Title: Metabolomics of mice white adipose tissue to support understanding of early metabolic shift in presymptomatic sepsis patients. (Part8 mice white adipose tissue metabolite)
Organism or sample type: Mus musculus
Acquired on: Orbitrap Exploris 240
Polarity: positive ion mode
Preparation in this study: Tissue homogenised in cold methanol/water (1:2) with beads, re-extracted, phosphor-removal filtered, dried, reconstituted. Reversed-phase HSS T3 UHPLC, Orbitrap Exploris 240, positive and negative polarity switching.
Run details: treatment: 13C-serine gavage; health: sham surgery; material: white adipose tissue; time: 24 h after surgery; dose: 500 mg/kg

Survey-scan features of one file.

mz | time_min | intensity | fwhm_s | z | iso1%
350.206 | 6.66 | 5.3e5 | 4 | - | -
608.296 | 6.66 | 5.1e5 | 3 | - | -
627.346 | 6.66 | 2.4e5 | 3 | - | -
382.196 | 6.66 | 1.8e5 | 3 | - | -
709.355 | 6.66 | 1.7e5 | 4 | - | -
584.304 | 6.67 | 1.4e6 | 3 | 3 | 96
346.197 | 6.67 | 9.8e5 | 3 | - | -
598.657 | 6.67 | 8.3e5 | 3 | 3 | 83
665.022 | 6.67 | 8.1e5 | 3 | 3 | 96
604.985 | 6.67 | 7.9e5 | 4 | 3 | 114
203.139 | 6.67 | 7.3e5 | 3 | - | -
338.205 | 6.67 | 6.3e5 | 3 | - | -
875.953 | 6.67 | 4.6e5 | 3 | 2 | 87
382.245 | 6.67 | 4.3e5 | 5 | - | -
528.632 | 6.67 | 4.0e5 | 3 | 3 | 112
694.906 | 6.67 | 2.7e5 | 3 | 2 | 122
600.335 | 6.67 | 2.4e5 | 3 | - | -
392.218 | 6.67 | 2.1e5 | 3 | - | -
403.255 | 6.67 | 2.0e5 | 3 | - | -
602.832 | 6.68 | 1.4e6 | 3 | 2 | 88
477.618 | 6.68 | 1.4e6 | 3 | 3 | 90
697.375 | 6.68 | 1.0e6 | 3 | 2 | 70
691.800 | 6.68 | 7.5e5 | 2 | - | -
290.150 | 6.68 | 6.3e5 | 3 | - | -
534.312 | 6.68 | 5.6e5 | 3 | - | -
745.390 | 6.68 | 4.3e5 | 5 | - | -
674.351 | 6.68 | 3.9e5 | 6 | 1 | 54
480.282 | 6.68 | 3.7e5 | 3 | - | -
699.354 | 6.68 | 3.7e5 | 3 | - | -
770.407 | 6.68 | 2.9e5 | 3 | - | -
143.107 | 6.68 | 2.7e5 | 21 | - | -
86.096 | 6.69 | 1.5e6 | 3 | - | -
700.919 | 6.69 | 9.5e5 | 3 | - | -
601.357 | 6.69 | 9.2e5 | 4 | 2 | 63
611.991 | 6.69 | 8.7e5 | 3 | 3 | 81
626.021 | 6.69 | 7.2e5 | 3 | 3 | 107
692.002 | 6.69 | 5.9e5 | 3 | - | -
146.117 | 6.69 | 5.6e5 | 5 | - | -
795.423 | 6.69 | 5.0e5 | 3 | - | -
546.674 | 6.69 | 4.9e5 | 3 | 3 | 68
467.615 | 6.69 | 4.4e5 | 3 | - | -
576.666 | 6.69 | 3.1e5 | 3 | - | -
416.249 | 6.69 | 2.8e5 | 4 | - | -
487.288 | 6.69 | 2.6e5 | 4 | - | -
692.405 | 6.69 | 2.4e5 | 3 | - | -
872.449 | 6.70 | 1.6e6 | 3 | 3 | 146
654.840 | 6.70 | 1.3e6 | 3 | - | -
906.707 | 6.70 | 1.2e6 | 3 | 2 | 71
263.139 | 6.70 | 1.1e6 | 3 | - | -
360.213 | 6.70 | 1.1e6 | 3 | - | -
582.810 | 6.70 | 1.0e6 | 3 | - | -
375.130 | 6.70 | 8.4e5 | 3 | - | -
582.559 | 6.70 | 8.3e5 | 3 | 2 | 76
776.409 | 6.70 | 8.0e5 | 3 | 3 | 107
654.589 | 6.70 | 8.0e5 | 3 | 2 | 123
793.920 | 6.70 | 7.5e5 | 3 | 2 | 74
906.457 | 6.70 | 7.2e5 | 3 | 2 | 175
692.372 | 6.70 | 7.2e5 | 3 | 2 | 112
885.200 | 6.70 | 7.0e5 | 3 | - | -
267.134 | 6.70 | 7.0e5 | 3 | - | -
725.768 | 6.70 | 6.2e5 | 3 | - | -
700.390 | 6.70 | 5.8e5 | 3 | 3 | 78
681.361 | 6.70 | 5.2e5 | 3 | - | -
757.382 | 6.70 | 5.2e5 | 3 | - | -
708.359 | 6.70 | 5.0e5 | 2 | - | -
655.341 | 6.70 | 4.9e5 | 3 | - | -
594.313 | 6.70 | 4.7e5 | 3 | - | -
777.411 | 6.70 | 4.0e5 | 3 | - | -
725.969 | 6.70 | 3.9e5 | 4 | - | -
448.221 | 6.70 | 3.8e5 | 4 | - | -
239.137 | 6.70 | 3.7e5 | 4 | - | -
416.230 | 6.70 | 3.7e5 | 3 | - | -
148.039 | 6.70 | 2.4e5 | 3 | - | -
165.091 | 6.70 | 1.7e5 | 5 | - | -
199.126 | 6.70 | 1.5e5 | 6 | - | -
360.195 | 6.71 | 1.6e6 | 3 | - | -
326.179 | 6.71 | 1.3e6 | 3 | - | -
412.210 | 6.71 | 1.1e6 | 3 | - | -
336.138 | 6.71 | 9.7e5 | 3 | 1 | 16
674.051 | 6.71 | 8.9e5 | 3 | 3 | 121
354.200 | 6.71 | 7.2e5 | 3 | - | -
651.351 | 6.71 | 6.8e5 | 3 | 1 | 64
617.296 | 6.71 | 6.6e5 | 3 | 2 | 78
884.950 | 6.71 | 5.7e5 | 3 | - | -
724.384 | 6.71 | 4.9e5 | 3 | 3 | 106
506.040 | 6.71 | 4.6e5 | 3 | - | -
659.858 | 6.71 | 3.9e5 | 3 | 2 | 122
506.292 | 6.71 | 3.5e5 | 3 | - | -
375.203 | 6.71 | 2.9e5 | 6 | - | -
586.313 | 6.71 | 2.7e5 | 3 | - | -
781.751 | 6.71 | 2.4e5 | 3 | - | -
725.369 | 6.71 | 2.2e5 | 5 | - | -
554.811 | 6.71 | 2.2e5 | 3 | - | -
715.357 | 6.71 | 1.9e5 | 3 | - | -
275.160 | 6.72 | 1.4e6 | 3 | - | -
677.369 | 6.72 | 1.2e6 | 3 | 3 | 107
594.877 | 6.72 | 9.3e5 | 2 | - | -
295.115 | 6.72 | 5.3e5 | 3 | - | -
73.065 | 6.72 | 4.5e5 | 3 | - | -
309.181 | 6.72 | 3.4e5 | 3 | - | -
